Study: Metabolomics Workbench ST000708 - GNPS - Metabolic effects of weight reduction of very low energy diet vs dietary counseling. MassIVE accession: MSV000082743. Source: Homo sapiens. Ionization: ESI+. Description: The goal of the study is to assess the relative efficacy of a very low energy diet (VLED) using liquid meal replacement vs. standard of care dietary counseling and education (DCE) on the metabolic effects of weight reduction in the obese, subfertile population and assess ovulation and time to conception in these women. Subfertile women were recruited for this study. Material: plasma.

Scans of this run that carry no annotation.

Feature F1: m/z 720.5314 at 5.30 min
  184.073 2
  262.251 1
  280.260 2
  346.015 1
  370.256 1
  461.787 1
  500.481 7
  518.497 8
  519.500 1
  654.421 1
  661.468 1
  680.424 2
  680.451 1
  690.991 5
  691.032 1
  691.501 2
  718.256 1
  720.534 100

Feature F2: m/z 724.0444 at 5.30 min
  540.473 66
  541.476 66
  664.464 67
  665.467 100
  724.040 10

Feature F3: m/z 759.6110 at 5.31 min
  184.072 41
  576.498 7
  700.473 5
  701.555 100
  723.569 4

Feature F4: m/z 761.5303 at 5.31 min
  184.072 21
  219.174 79
  444.207 14
  472.769 11
  503.292 21
  540.466 18
  540.487 18
  632.340 17
  664.467 40
  688.392 22
  688.432 15
  701.997 17
  703.545 21
  703.574 19
  723.542 100
  723.573 25
  731.520 90
  740.509 18

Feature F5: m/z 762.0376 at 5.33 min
  219.173 4
  444.215 6
  503.294 4
  540.485 12
  541.485 9
  650.438 5
  664.465 18
  665.449 4
  665.476 6
  702.492 10
  723.539 48
  724.540 31
  731.528 6
  732.015 16
  732.042 11
  732.538 7
  740.451 4
  762.035 100

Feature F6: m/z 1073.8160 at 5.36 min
  540.467 5
  664.464 12
  664.488 6
  723.541 100
  724.543 10
  1073.814 61

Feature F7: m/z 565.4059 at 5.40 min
  133.064 14
  147.118 1
  157.100 2
  159.114 1
  173.130 2
  185.132 3
  191.140 3
  203.143 24
  211.150 1
  215.145 2
  265.193 1
  269.189 2
  361.261 3
  363.270 12
  370.249 3
  370.274 2
  547.403 2
  565.405 100

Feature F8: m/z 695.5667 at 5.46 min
  482.485 1
  488.484 2
  506.485 1
  512.466 1
  512.502 11
  580.533 8
  636.492 26
  695.562 100

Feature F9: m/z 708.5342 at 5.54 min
  184.073 9
  455.785 5
  488.465 7
  488.489 2
  506.502 18
  525.498 14
  649.476 4
  668.438 7
  708.531 100

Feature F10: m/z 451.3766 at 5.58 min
  71.090 6
  151.073 10
  165.089 18
  177.090 31
  179.105 14
  191.113 9
  247.165 7
  251.168 11
  265.184 14
  293.210 6
  335.259 10
  352.359 8
  355.297 7
  373.307 6
  391.322 14
  409.316 14
  409.334 43
  451.372 100

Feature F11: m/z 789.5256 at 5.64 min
  184.072 20
  643.478 4
  693.438 5
  730.467 4
  730.522 4
  731.541 100
  752.517 35
  759.525 4
  767.468 5
  776.522 5

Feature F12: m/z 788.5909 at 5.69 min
  184.073 22
  647.508 3
  729.494 2
  730.539 68
  788.584 100

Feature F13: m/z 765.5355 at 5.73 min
  184.072 100
  569.441 17
  580.540 63
  624.516 14
  666.474 34
  666.495 13
  667.462 15
  706.445 19
  707.548 15
  725.544 34
  725.572 59
  726.549 19
  726.576 51
  735.550 15
  752.508 56
  752.536 35
  753.559 15
  757.548 27

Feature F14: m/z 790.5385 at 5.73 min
  184.073 9
  595.478 3
  607.457 4
  607.479 2
  619.482 2
  666.477 3
  703.566 5
  703.586 2
  719.454 2
  731.477 7
  732.534 5
  743.449 3
  760.528 4
  778.525 15
  778.561 7
  779.517 2
  779.549 6
  790.542 100

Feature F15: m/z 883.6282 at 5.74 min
  100.113 4
  184.068 6
  304.015 5
  542.488 4
  604.546 3
  605.548 15
  606.518 5
  606.535 16
  606.556 9
  720.421 16
  725.572 4
  764.443 6
  782.554 11
  801.563 4
  823.523 88
  825.584 4
  866.561 5
  883.626 100

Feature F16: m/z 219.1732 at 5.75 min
  54.988 6
  56.965 2
  98.977 65
  105.080 4
  119.081 5
  128.059 3
  133.098 5
  145.099 7
  158.997 10
  159.031 23
  161.134 5
  175.144 2
  203.144 21
  219.175 100

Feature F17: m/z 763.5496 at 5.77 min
  184.074 12
  185.076 3
  542.485 4
  542.503 2
  574.474 3
  622.487 7
  622.503 3
  652.439 3
  667.490 4
  703.993 5
  704.492 7
  705.582 24
  725.550 16
  726.554 3
  726.581 2
  733.539 13
  734.033 2
  763.560 100

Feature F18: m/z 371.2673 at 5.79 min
  86.096 4
  118.917 4
  129.052 19
  136.929 5
  162.946 39
  163.958 8
  222.015 4
  222.033 7
  259.181 5
  264.266 17
  264.279 13
  294.208 8
  311.204 10
  354.365 15
  354.378 6
  362.258 58
  362.288 8
  371.265 100

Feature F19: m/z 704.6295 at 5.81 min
  125.000 7
  184.073 100
  185.076 42
  686.569 13
  702.335 7

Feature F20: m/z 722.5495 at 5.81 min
  184.074 2
  282.279 1
  346.011 1
  433.276 1
  462.798 2
  502.494 7
  502.518 1
  520.511 10
  521.524 1
  581.488 1
  652.455 2
  682.452 2
  682.469 1
  693.021 6
  693.059 1
  693.517 3
  697.503 1
  722.550 100

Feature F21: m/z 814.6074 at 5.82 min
  184.073 18
  631.479 4
  755.469 9
  756.555 100
  814.619 24

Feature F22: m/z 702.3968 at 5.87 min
  184.073 100
  185.074 9
  684.556 3
  685.563 4

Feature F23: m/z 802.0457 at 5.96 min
  184.074 2
  219.173 1
  502.328 19
  503.329 6
  597.486 3
  599.503 3
  600.508 3
  619.469 20
  661.426 2
  661.927 4
  664.276 2
  743.460 22
  744.547 3
  762.452 2
  798.575 2
  799.559 1
  799.964 1
  802.044 100

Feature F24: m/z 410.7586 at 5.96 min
  86.100 3
  124.999 4
  163.012 3
  319.194 100
  321.210 4
  337.206 4
  410.763 20

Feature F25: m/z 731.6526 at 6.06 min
  184.073 100
  185.076 32
  186.077 13
  713.584 5

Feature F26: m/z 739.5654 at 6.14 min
  556.503 18
  680.499 28
  737.213 1
  739.570 100

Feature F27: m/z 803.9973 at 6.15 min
  184.074 31
  313.279 5
  599.502 12
  621.485 100
  745.478 91
  780.570 4
  782.565 7
  783.555 14
  783.588 6
  801.989 12

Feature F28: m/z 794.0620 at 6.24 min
  184.073 100
  185.075 13
  186.075 4
  622.498 5
  745.491 3
  745.525 5
  746.483 4
  781.527 3
  781.554 10
  782.539 8
  782.574 31
  783.562 36
  794.057 16

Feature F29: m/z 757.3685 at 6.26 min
  184.073 100
  185.075 8
  496.326 5

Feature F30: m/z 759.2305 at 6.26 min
  86.097 4
  124.999 10
  184.072 100
  184.962 5
  185.075 35
  496.340 3
  497.342 3
  757.151 16

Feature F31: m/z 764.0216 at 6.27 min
  184.072 3
  579.535 36
  623.501 100

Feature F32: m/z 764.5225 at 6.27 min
  579.533 44
  623.502 88
  764.529 100

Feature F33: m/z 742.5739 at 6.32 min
  184.073 15
  313.273 2
  314.279 2
  599.507 3
  600.506 4
  601.508 49
  742.566 100

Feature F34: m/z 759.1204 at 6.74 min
  184.072 100
  185.075 12

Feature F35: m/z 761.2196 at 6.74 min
  124.999 6
  184.072 100
  185.075 33
  759.158 12

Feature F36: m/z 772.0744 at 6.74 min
  184.073 100
  185.075 7
  478.323 3
  504.351 4
  577.519 8
  578.524 3
  599.493 3
  599.512 9
  600.509 12
  723.485 5
  723.508 8
  724.483 8
  724.525 3
  760.587 61
  761.591 84
  762.598 5
  772.068 25

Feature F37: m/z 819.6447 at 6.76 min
  184.072 64
  185.076 9
  760.585 16
  761.589 100
  782.572 5

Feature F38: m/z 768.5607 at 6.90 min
  184.073 29
  341.306 9
  627.535 100

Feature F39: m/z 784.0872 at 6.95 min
  184.072 100
  185.075 4

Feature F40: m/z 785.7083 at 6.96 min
  184.073 100
  185.076 7

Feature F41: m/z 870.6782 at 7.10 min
  184.073 11
  787.607 4
  812.618 100

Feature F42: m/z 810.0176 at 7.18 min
  184.073 100
  624.574 4
  625.553 5
  626.514 7
  626.545 6
  626.589 4
  748.586 4
  749.562 3
  750.523 17
  750.587 6
  784.589 7
  785.599 7
  785.660 12
  807.571 4
  807.625 10
  807.655 9

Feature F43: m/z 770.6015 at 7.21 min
  184.073 17
  629.552 24
  768.143 1
  770.605 100

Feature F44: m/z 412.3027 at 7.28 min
  59.048 2
  87.042 4
  117.091 3
  162.945 15
  175.121 4
  222.019 4
  262.249 3
  262.262 3
  311.185 2
  395.197 2
  395.236 5
  395.266 12
  395.283 7
  395.297 2
  395.397 7
  403.291 10
  403.309 11
  412.302 100

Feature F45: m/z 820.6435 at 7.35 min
  184.073 100
  761.541 16
  762.602 75
  788.598 5
  794.658 4
  807.649 13
  812.659 4

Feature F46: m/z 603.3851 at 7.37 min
  236.259 17
  585.579 100

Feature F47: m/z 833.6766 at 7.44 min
  184.072 5
  650.582 62
  774.576 100

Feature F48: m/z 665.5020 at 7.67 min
  309.277 5
  310.279 6
  384.146 7
  439.206 8
  440.209 10
  441.208 17
  495.280 5
  496.267 51
  497.271 54
  497.296 8
  551.334 8
  552.330 31
  553.271 8
  553.339 56
  608.386 15
  608.412 9
  609.394 100
  648.544 9

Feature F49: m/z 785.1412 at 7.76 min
  184.073 100
  264.271 10
  586.613 7
  587.588 4
  604.576 3
  604.597 5
  605.600 4
  605.624 4
  726.513 3
  760.605 5
  766.612 4
  766.647 11
  766.678 7
  767.631 8
  767.667 24

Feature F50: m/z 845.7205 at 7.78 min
  184.074 18
  787.669 100
  845.710 37

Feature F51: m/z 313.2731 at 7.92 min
  91.056 65
  121.028 5
  149.023 100
  205.087 23
  313.276 73

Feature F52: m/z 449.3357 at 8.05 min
  59.063 100
  162.951 7
  207.037 6
  264.264 5
  350.353 5
  365.168 6
  411.302 4
  411.331 10
  419.309 12
  419.338 3
  419.792 13
  419.813 8
  420.322 35
  420.355 3
  428.808 8

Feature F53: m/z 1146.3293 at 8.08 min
  147.065 1
  221.081 2
  223.065 1
  281.047 6
  341.018 7
  355.070 14
  371.099 14
  429.061 1
  429.086 7
  429.108 1
  445.122 9
  503.101 2
  519.144 3
  823.675 3
  824.667 2
  1111.289 12
  1111.329 2
  1146.324 100

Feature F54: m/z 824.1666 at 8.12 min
  184.072 8
  640.600 55
  641.605 43
  764.591 83
  765.591 100
  824.171 13

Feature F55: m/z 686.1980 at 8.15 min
  73.049 2
  147.064 3
  207.035 3
  268.998 6
  281.042 5
  283.043 3
  295.103 6
  297.097 3
  341.017 12
  342.019 5
  343.019 14
  355.076 7
  356.075 5
  420.827 8
  429.099 12
  431.072 5
  431.086 16
  686.205 100

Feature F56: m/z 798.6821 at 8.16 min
  184.073 6
  250.249 5
  264.268 13
  600.604 10
  618.619 38
  636.634 7
  780.674 100

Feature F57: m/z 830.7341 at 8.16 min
  184.072 40
  185.078 7
  264.267 4
  632.615 4
  632.643 6
  650.642 46
  668.655 100
  764.601 9
  771.479 4
  778.614 6
  812.690 11
  812.716 6
  823.661 25
  824.665 10
  825.683 3

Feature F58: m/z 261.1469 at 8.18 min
  54.987 4
  98.975 100
  98.989 13
  99.978 26
  140.002 15
  140.007 7
  141.002 20
  141.038 15
  141.043 10
  158.991 11
  159.028 11
  159.944 4
  160.033 20
  226.183 13

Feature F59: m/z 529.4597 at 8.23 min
  147.042 8
  161.088 3
  165.053 12
  203.106 4
  217.156 4
  219.174 13
  221.122 8
  235.169 8
  259.165 7
  259.182 7
  277.177 2
  417.312 4
  417.343 7
  473.403 3
  487.447 17
  512.297 6
  512.347 2
  529.465 100

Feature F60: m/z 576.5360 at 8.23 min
  133.083 6
  277.219 4
  447.272 8
  559.369 20
  559.481 10
  576.531 100

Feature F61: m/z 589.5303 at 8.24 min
  59.062 26
  221.113 4
  370.350 9
  571.566 5
  589.526 100

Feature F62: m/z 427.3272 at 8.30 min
  86.094 2
  109.099 2
  124.999 1
  136.935 2
  162.944 13
  184.074 5
  185.117 6
  222.023 14
  264.267 14
  295.199 3
  418.328 34
  427.323 100

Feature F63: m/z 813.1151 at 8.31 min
  184.072 37
  264.268 39
  265.270 6
  614.621 16
  615.635 8
  616.641 3
  632.633 46
  633.640 27
  650.654 5
  651.655 4
  794.688 100
  795.692 72

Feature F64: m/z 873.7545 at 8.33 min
  184.073 21
  814.574 3
  815.696 100
  873.756 14

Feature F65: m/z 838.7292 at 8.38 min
  654.618 7
  655.619 49
  778.603 11
  779.612 100
  836.005 3

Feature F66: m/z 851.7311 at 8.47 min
  184.073 4
  668.630 53
  792.624 100

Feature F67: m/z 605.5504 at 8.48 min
  236.238 30
  237.241 20
  250.252 6
  251.254 5
  252.270 9
  253.270 10
  264.268 100
  265.271 96
  282.278 12
  283.282 10
  575.585 7
  575.603 8
  587.596 49
  603.600 6

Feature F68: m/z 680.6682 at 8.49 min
  59.063 11
  381.294 10
  381.311 15
  383.314 48
  383.357 8
  407.319 9
  409.331 15
  435.347 18
  463.380 20
  491.411 15
  495.268 15
  547.465 18
  551.327 14
  575.502 13
  607.386 20
  663.450 48
  670.612 14
  680.663 100

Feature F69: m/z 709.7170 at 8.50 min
  88.112 100
  579.523 10
  604.594 59
  604.628 36
  622.633 21

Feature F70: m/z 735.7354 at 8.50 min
  88.113 25
  184.074 12
  185.075 4
  264.265 6
  264.288 3
  282.276 11
  339.291 12
  419.297 3
  630.596 7
  630.618 6
  630.664 3
  648.603 2
  648.644 6
  717.607 3
  718.515 4
  718.540 5
  718.566 3
  735.735 100

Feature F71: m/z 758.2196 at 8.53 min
  147.063 2
  184.073 38
  207.034 2
  221.084 3
  281.053 12
  341.017 7
  355.070 4
  415.035 4
  429.084 7
  503.106 10
  758.225 100

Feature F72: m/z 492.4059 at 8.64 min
  102.129 100
  149.023 6
  149.061 4
  251.047 4
  251.063 3
  264.162 5
  307.112 14
  363.165 20
  363.181 15
  391.279 13
  419.209 4
  419.238 17
  475.283 14
  475.302 16
  475.325 9

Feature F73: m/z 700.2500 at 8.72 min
  207.031 6
  221.083 15
  222.083 5
  223.084 8
  281.047 8
  283.053 5
  295.102 11
  296.103 4
  297.097 11
  369.122 5
  369.354 6
  370.355 10
  371.122 12
  371.361 7
  580.544 14
  602.517 23
  683.227 9
  700.251 100

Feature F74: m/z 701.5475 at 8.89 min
  151.076 1
  152.088 1
  178.994 1
  184.070 3
  205.124 1
  333.204 6
  369.353 1
  370.350 1
  410.388 1
  445.352 1
  466.369 3
  557.439 1
  581.568 1
  603.502 2
  673.607 1
  673.636 8
  683.648 3
  701.556 100
